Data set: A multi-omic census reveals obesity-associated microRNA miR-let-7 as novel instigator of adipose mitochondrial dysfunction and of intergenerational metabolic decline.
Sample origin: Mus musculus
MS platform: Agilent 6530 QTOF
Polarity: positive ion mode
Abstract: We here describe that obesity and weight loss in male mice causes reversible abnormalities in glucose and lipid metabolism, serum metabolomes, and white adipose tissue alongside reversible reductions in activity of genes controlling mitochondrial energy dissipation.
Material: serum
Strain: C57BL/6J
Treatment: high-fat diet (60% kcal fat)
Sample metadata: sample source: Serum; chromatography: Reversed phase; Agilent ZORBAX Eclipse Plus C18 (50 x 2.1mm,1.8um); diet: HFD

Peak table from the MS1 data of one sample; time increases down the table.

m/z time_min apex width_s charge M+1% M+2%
159.968 4.32 8.7e2 5 - - -
508.200 4.32 7.0e2 3 - - -
122.964 4.32 1.5e3 9 - - -
247.174 4.32 1.3e3 2 - - -
802.429 4.32 1.0e3 3 - - -
90.508 4.32 1.0e3 12 - - -
179.125 4.32 9.8e2 3 - - -
100.157 4.32 8.9e2 10 - - -
803.028 4.32 7.4e2 3 - - -
109.075 4.32 7.2e2 4 - - -
219.042 4.33 2.1e3 3 - - -
167.013 4.33 1.3e3 6 - - -
223.989 4.33 1.1e3 17 - - -
201.112 4.33 9.1e2 2 - - -
1002.783 4.33 7.2e2 3 - - -
802.819 4.33 1.1e3 3 - - -
136.050 4.33 1.1e3 3 - - -
710.781 4.33 1.1e3 1 - - -
802.628 4.33 1.1e3 3 - - -
527.238 4.33 8.4e2 2 - - -
1003.035 4.33 7.9e2 2 - - -
239.143 4.33 7.8e2 2 - - -
669.348 4.33 7.7e2 2 - - -
802.637 4.34 1.3e3 2 - - -
453.233 4.34 1.2e3 2 - - -
943.990 4.34 1.1e3 10 - - -
668.693 4.34 9.4e2 2 - - -
669.183 4.34 8.8e2 4 - - -
84.960 4.34 8.5e2 15 - - -
517.294 4.34 8.3e2 2 - - -
419.315 4.34 8.1e2 10 - - -
375.154 4.34 1.1e3 2 - - -
369.167 4.34 8.0e2 1 - - -
192.103 4.35 2.1e3 2 - - -
130.008 4.35 1.9e3 29 - - -
383.194 4.35 8.6e2 1 - - -
373.151 4.35 8.4e2 2 - - -
245.186 4.36 4.0e3 2 - - -
276.065 4.36 3.9e3 2 - - -
344.680 4.36 3.2e3 2 - - -
97.970 4.36 1.5e3 8 - - -
421.171 4.36 1.2e3 4 - - -
445.146 4.36 7.5e2 2 - - -
358.149 4.36 2.4e3 2 - - -
231.106 4.36 1.3e3 2 - - -
117.090 4.36 1.1e3 3 - - -
259.117 4.36 8.8e2 2 - - -
59.055 4.36 7.2e2 5 - - -
709.279 4.36 7.1e2 2 - - -
401.275 4.37 1.9e3 2 - - -
125.063 4.37 1.0e3 2 - - -
147.078 4.37 8.0e2 9 - - -
337.179 4.37 7.9e2 2 - - -
744.637 4.37 7.5e2 2 - - -
377.177 4.37 3.6e3 2 1 22 -
225.077 4.37 1.4e3 2 - - -
581.534 4.37 9.2e2 3 - - -
355.188 4.37 8.2e2 2 - - -
105.035 4.38 1.9e3 4 - - -
226.143 4.38 1.7e3 2 - - -
207.066 4.38 1.5e3 2 - - -
744.393 4.38 1.3e3 2 - - -
421.163 4.38 1.0e3 2 1 33 -
415.255 4.38 4.0e3 2 - - -
453.214 4.38 2.6e3 2 - - -
284.171 4.38 2.5e3 2 - - -
391.157 4.38 2.4e3 3 - - -
385.763 4.38 2.1e3 2 - - -
76.040 4.38 1.4e3 2 - - -
567.120 4.38 1.1e3 2 - - -
345.993 4.38 1.0e3 2 - - -
278.144 4.38 8.3e2 2 - - -
172.957 4.38 7.6e2 6 - - -
156.040 4.38 7.2e2 9 - - -
90.008 4.38 7.0e2 8 - - -
356.192 4.39 3.8e3 3 - - -
121.139 4.39 3.6e3 17 - - -
134.061 4.39 2.6e3 2 - - -
289.129 4.39 2.4e3 2 - - -
257.100 4.39 1.7e3 2 - - -
309.031 4.39 1.2e3 2 - - -
308.963 4.39 1.4e3 2 - - -
349.988 4.39 1.1e3 3 - - -
238.107 4.39 1.0e3 3 - - -
257.980 4.39 9.5e2 2 - - -
428.191 4.39 8.5e2 2 - - -
292.990 4.39 8.2e2 2 - - -
77.039 4.40 1.1e3 4 - - -
156.045 4.40 9.0e2 2 - - -
784.414 4.40 7.8e2 3 - - -
315.109 4.40 7.7e2 2 - - -
358.184 4.41 3.8e3 2 - - -
114.126 4.41 1.7e3 2 - - -
145.048 4.41 1.1e3 11 - - -
306.138 4.41 1.1e3 1 - - -
183.099 4.41 8.3e2 5 - - -
535.606 4.41 3.0e3 2 3 88 -
732.373 4.41 2.4e3 2 1 31 -
380.162 4.41 1.8e3 2 - - -
737.336 4.41 1.4e3 2 - - -
715.348 4.41 1.2e3 2 - - -
958.365 4.42 3.0e3 2 1 37 -
467.188 4.42 2.7e3 2 1 26 -
572.720 4.42 2.0e3 2 2 63 -
226.017 4.42 1.5e3 2 - - -
813.899 4.42 1.4e3 2 2 90 -
512.577 4.42 1.0e3 3 3 59 -
429.231 4.42 2.9e3 2 - - -
267.046 4.42 1.8e3 3 - - -
242.059 4.42 1.1e3 2 - - -
955.410 4.42 1.0e3 3 - - -
60.047 4.42 1.0e3 6 - - -
175.034 4.43 2.0e3 3 - - -
924.013 4.43 1.5e3 25 - - -
213.108 4.43 9.2e2 4 - - -
319.171 4.43 3.3e3 2 - - -
167.032 4.43 2.8e3 2 - - -
178.120 4.43 1.1e3 8 - - -
97.065 4.43 7.4e2 3 - - -
320.179 4.44 9.6e2 1 - - -
391.186 4.44 3.7e3 3 2 44 -
421.205 4.44 2.2e3 2 - - -
136.055 4.44 8.9e2 2 - - -
389.213 4.45 2.1e3 2 - - -
380.192 4.45 1.7e3 2 2 46 -
109.075 4.45 1.2e3 6 - - -
110.011 4.45 1.1e3 15 - - -
776.397 4.45 1.0e3 2 - - -
309.130 4.45 7.2e2 4 - - -
430.228 4.46 2.3e3 2 1 30 -
519.115 4.46 2.1e3 3 - - -
435.181 4.46 1.9e3 1 - - -
516.303 4.46 8.5e2 3 - - -
130.046 4.46 8.5e2 5 - - -
224.131 4.46 7.8e2 3 - - -
374.228 4.46 7.1e2 2 - - -
210.170 4.47 4.2e3 4 - - -
117.091 4.47 2.9e3 3 - - -
61.008 4.47 1.8e3 15 - - -
231.099 4.47 1.7e3 3 - - -
59.051 4.47 1.7e3 4 - - -
465.193 4.47 9.2e2 3 - - -
140.068 4.47 2.7e3 12 - - -
146.980 4.47 1.2e3 21 - - -
149.987 4.47 7.3e2 10 - - -
405.173 4.48 3.2e3 2 - - -
298.128 4.48 2.7e3 3 - - -
115.076 4.48 1.5e3 5 - - -
757.098 4.48 1.4e3 2 - - -
116.070 4.48 9.4e2 3 - - -
757.384 4.48 2.1e3 3 - - -
883.122 4.48 1.6e3 3 3 207 -
328.196 4.48 1.4e3 4 - - -
172.956 4.48 1.2e3 7 - - -
171.098 4.48 1.1e3 7 - - -
884.107 4.48 9.2e2 2 - - -
882.942 4.48 7.1e2 2 - - -
883.284 4.49 3.6e3 3 - - -
125.986 4.49 2.9e3 27 - - -
223.153 4.49 1.8e3 2 - - -
333.152 4.49 1.4e3 2 - - -
517.220 4.49 1.4e3 3 - - -
757.520 4.49 1.3e3 3 - - -
883.943 4.49 1.1e3 2 - - -
402.214 4.49 9.6e2 2 - - -
410.720 4.49 3.8e3 3 2 35 -
883.620 4.49 2.8e3 3 - - -
757.531 4.49 1.8e3 3 - - -
757.677 4.49 1.4e3 2 - - -
180.066 4.50 2.7e3 2 - - -
413.198 4.50 2.2e3 2 2 61 -
105.034 4.50 1.2e3 2 - - -
525.289 4.50 4.0e3 2 1 23 -
121.140 4.50 3.3e3 14 - - -
303.154 4.50 2.0e3 2 - - -
503.306 4.50 1.2e3 1 - - -
1044.431 4.50 1.1e3 2 - - -
541.263 4.50 8.1e2 4 - - -
460.274 4.51 3.6e3 2 - - -
235.053 4.51 1.8e3 2 - - -
476.815 4.51 1.0e3 2 - - -
154.969 4.52 8.4e2 3 - - -
59.055 4.52 8.0e2 2 - - -
509.216 4.52 6.8e2 3 - - -
254.136 4.52 2.5e3 2 - - -
514.228 4.52 2.4e3 2 - - -
179.990 4.52 1.3e3 9 - - -
167.013 4.52 1.1e3 11 - - -
109.077 4.52 6.9e2 5 - - -
136.050 4.53 1.6e3 11 - - -
101.078 4.53 1.3e3 19 - - -
178.122 4.53 9.6e2 7 - - -
374.226 4.53 8.7e2 2 - - -
479.209 4.53 8.5e2 1 - - -
931.955 4.53 7.8e2 4 - - -
130.046 4.53 7.6e2 2 - - -
98.984 4.53 7.4e2 22 - - -
932.304 4.53 6.8e2 2 - - -
432.739 4.53 1.9e3 2 - - -
435.211 4.53 1.7e3 2 - - -
474.256 4.53 1.5e3 2 - - -
419.314 4.53 8.2e2 22 - - -
346.189 4.54 1.3e3 2 - - -
412.212 4.54 1.1e3 3 - - -
1044.225 4.54 6.9e2 2 - - -
539.268 4.54 3.5e3 2 1 25 -
775.381 4.54 3.2e3 2 1 40 -
584.275 4.54 1.6e3 2 - - -
169.122 4.54 8.4e2 2 - - -
908.419 4.54 6.9e2 2 - - -
444.245 4.55 3.6e3 2 1 19 -
449.201 4.55 1.8e3 2 - - -
982.489 4.55 1.2e3 3 2 182 -
232.096 4.55 1.1e3 2 - - -
990.977 4.55 9.8e2 2 - - -
569.314 4.55 3.1e3 2 1 29 -
977.992 4.55 3.0e3 3 - - -
976.994 4.55 2.9e3 3 - - -
982.740 4.55 2.0e3 3 2 98 -
781.524 4.55 1.2e3 3 2 86 -
110.013 4.55 8.2e2 5 - - -
162.055 4.55 7.7e2 2 - - -
216.138 4.56 2.6e3 3 - - -
780.892 4.56 2.2e3 2 - - -
782.401 4.56 9.4e2 2 - - -
642.453 4.56 9.2e2 2 - - -
937.637 4.56 8.7e2 2 - - -
937.447 4.56 8.7e2 3 - - -
223.987 4.56 8.5e2 5 - - -
176.038 4.57 3.5e3 2 - - -
224.041 4.57 2.6e3 2 - - -
781.383 4.57 2.0e3 3 - - -
134.028 4.57 1.1e3 2 - - -
754.193 4.57 3.7e3 3 - - -
904.828 4.57 3.5e3 3 - - -
188.128 4.57 3.2e3 2 - - -
504.301 4.57 1.7e3 1 - - -
781.872 4.57 1.2e3 3 - - -
646.734 4.57 1.2e3 2 - - -
647.166 4.57 1.2e3 3 - - -
781.703 4.57 1.1e3 3 2 65 -
454.747 4.57 1.1e3 2 - - -
190.086 4.57 8.0e2 2 - - -
916.210 4.57 7.5e2 2 - - -
910.217 4.57 6.8e2 2 - - -
170.118 4.58 3.9e3 2 - - -
188.131 4.58 3.2e3 3 - - -
646.589 4.58 9.0e2 2 - - -
90.009 4.58 7.1e2 5 - - -
199.095 4.58 7.9e2 5 - - -
830.921 4.59 1.5e3 2 2 63 -
232.191 4.59 7.3e2 2 - - -
578.338 4.59 4.2e3 2 - - -
583.291 4.59 1.7e3 2 - - -
158.963 4.59 1.2e3 5 - - -
231.124 4.59 9.5e2 2 - - -
226.014 4.59 9.4e2 3 - - -
518.277 4.59 8.9e2 1 - - -
368.173 4.59 8.8e2 2 - - -
346.185 4.60 2.3e3 2 - - -
175.033 4.60 1.5e3 3 - - -
876.438 4.60 1.4e3 2 2 105 -
267.045 4.60 1.3e3 3 - - -
267.175 4.60 1.0e3 2 - - -
613.335 4.60 2.7e3 2 - - -
307.032 4.60 1.6e3 3 - - -
957.837 4.60 1.1e3 2 - - -
103.955 4.60 7.9e2 16 - - -
116.071 4.61 3.9e3 2 - - -
547.109 4.61 3.0e3 2 1 28 -
165.091 4.61 2.8e3 2 - - -
204.124 4.61 2.4e3 3 - - -
77.039 4.61 1.6e3 2 - - -
579.047 4.61 1.4e3 2 - - -
569.093 4.61 1.3e3 2 - - -
383.114 4.61 1.2e3 2 - - -
183.099 4.61 1.1e3 4 - - -
203.127 4.61 9.5e2 1 - - -
316.988 4.61 3.5e3 2 - - -
301.020 4.61 3.2e3 2 - - -
488.272 4.61 1.8e3 3 - - -
179.511 4.61 1.4e3 3 - - -
185.117 4.61 1.0e3 3 - - -
145.045 4.61 9.6e2 13 - - -
493.230 4.61 8.2e2 3 - - -
333.031 4.61 7.9e2 3 - - -
419.311 4.61 7.4e2 4 - - -
302.175 4.61 7.3e2 2 - - -
326.159 4.62 3.1e3 2 - - -
733.898 4.62 1.1e3 3 2 72 -
715.350 4.62 9.3e2 1 - - -
128.109 4.62 7.5e2 2 - - -
174.112 4.63 1.8e3 2 - - -
114.067 4.64 2.8e3 25 - - -
652.411 4.64 3.6e3 2 1 42 -
622.365 4.64 2.4e3 2 1 30 -
316.211 4.64 1.3e3 3 - - -
657.366 4.64 1.2e3 2 - - -
269.171 4.64 9.0e2 5 - - -
223.990 4.64 7.3e2 11 - - -
295.116 4.65 1.7e3 2 - - -
475.325 4.65 1.4e3 2 - - -
123.114 4.65 8.6e2 4 - - -
337.699 4.65 8.5e2 1 - - -
453.339 4.65 7.2e2 2 - - -
627.975 4.65 3.0e3 2 3 120 -
943.988 4.65 1.2e3 17 - - -
123.118 4.65 8.7e2 3 - - -
952.446 4.66 1.7e3 3 1 54 -
151.035 4.66 7.7e2 4 - - -
963.436 4.66 7.0e2 3 - - -
428.198 4.66 3.7e3 3 1 22 -
449.180 4.66 3.2e3 2 - - -
632.342 4.66 1.8e3 2 - - -
282.166 4.66 7.8e2 2 - - -
109.076 4.66 7.8e2 3 - - -
195.994 4.66 7.6e2 10 - - -
654.324 4.67 1.4e3 2 - - -
137.132 4.68 3.9e3 4 1 12 -
76.040 4.68 3.4e3 2 - - -
304.211 4.68 3.1e3 2 - - -
81.071 4.68 1.8e3 3 - - -
81.521 4.68 1.5e3 12 - - -
195.120 4.68 1.1e3 3 - - -
90.008 4.68 6.9e2 5 - - -
208.135 4.68 7.6e2 2 - - -
696.436 4.69 2.4e3 2 1 35 -
523.273 4.69 2.0e3 2 - - -
701.391 4.69 7.3e2 2 - - -
384.218 4.69 7.1e2 2 - - -
229.041 4.69 3.5e3 6 1 17 -
251.104 4.69 2.7e3 2 - - -
169.087 4.69 2.2e3 2 - - -
102.128 4.69 1.2e3 7 - - -
352.166 4.70 3.4e3 2 - - -
132.102 4.70 3.3e3 2 - - -
128.108 4.70 3.2e3 2 - - -
827.395 4.70 2.6e3 2 - - -
156.102 4.70 2.5e3 2 - - -
614.346 4.70 2.2e3 2 2 58 -
196.096 4.70 1.3e3 2 - - -
86.097 4.70 1.1e3 2 - - -
849.376 4.71 2.1e3 2 - - -
190.033 4.71 1.0e3 6 - - -
207.059 4.71 1.5e3 5 - - -
267.135 4.71 7.8e2 3 - - -
103.956 4.71 6.8e2 11 - - -
800.851 4.72 1.8e3 2 2 105 -
379.249 4.72 1.2e3 2 - - -
330.206 4.72 9.7e2 2 - - -
395.146 4.72 7.9e2 2 - - -
710.411 4.72 7.3e2 2 - - -
417.129 4.72 1.9e3 2 - - -
116.071 4.72 1.4e3 2 - - -
740.458 4.73 1.2e3 2 - - -
861.380 4.73 9.8e2 2 - - -
309.021 4.73 8.5e2 3 - - -
380.242 4.73 7.0e2 2 - - -
371.134 4.74 3.4e3 3 - - -
274.180 4.74 2.5e3 2 1 20 -
324.995 4.74 1.7e3 2 - - -
300.012 4.74 1.0e3 2 - - -
232.989 4.74 9.3e2 2 - - -
127.111 4.75 2.1e3 5 - - -
157.086 4.75 1.8e3 2 - - -
790.400 4.75 1.6e3 2 - - -
270.044 4.75 1.5e3 3 - - -
786.378 4.75 9.1e2 2 - - -
178.122 4.75 7.4e2 2 - - -
790.899 4.75 7.3e2 2 - - -
144.982 4.76 2.4e3 8 - - -
109.100 4.76 1.4e3 5 - - -
460.173 4.76 1.2e3 2 - - -
310.159 4.76 1.1e3 2 - - -
102.128 4.76 7.8e2 4 - - -
373.104 4.76 3.3e3 2 - - -
401.264 4.76 1.1e3 2 - - -
61.008 4.76 9.9e2 3 - - -
318.131 4.76 9.6e2 1 - - -
319.133 4.76 7.7e2 1 - - -
182.189 4.77 1.7e3 3 - - -
483.139 4.77 1.4e3 1 - - -
146.980 4.77 1.0e3 10 - - -
255.120 4.77 9.7e2 2 - - -
109.072 4.77 7.6e2 4 - - -
679.126 4.78 1.9e3 3 - - -
358.267 4.78 1.4e3 2 - - -
801.434 4.79 1.9e3 2 1 49 -
367.034 4.79 9.9e2 4 - - -
60.046 4.79 9.3e2 5 - - -
173.025 4.79 3.1e3 3 2 14 -
420.158 4.79 1.1e3 2 - - -
988.521 4.79 9.8e2 2 - - -
249.110 4.79 7.5e2 2 - - -
77.039 4.80 4.3e3 2 - - -
995.167 4.80 4.2e3 1 1 41 -
349.063 4.80 3.6e3 3 - - -
165.090 4.80 3.1e3 2 - - -
121.139 4.80 2.8e3 7 - - -
209.118 4.80 2.4e3 2 - - -
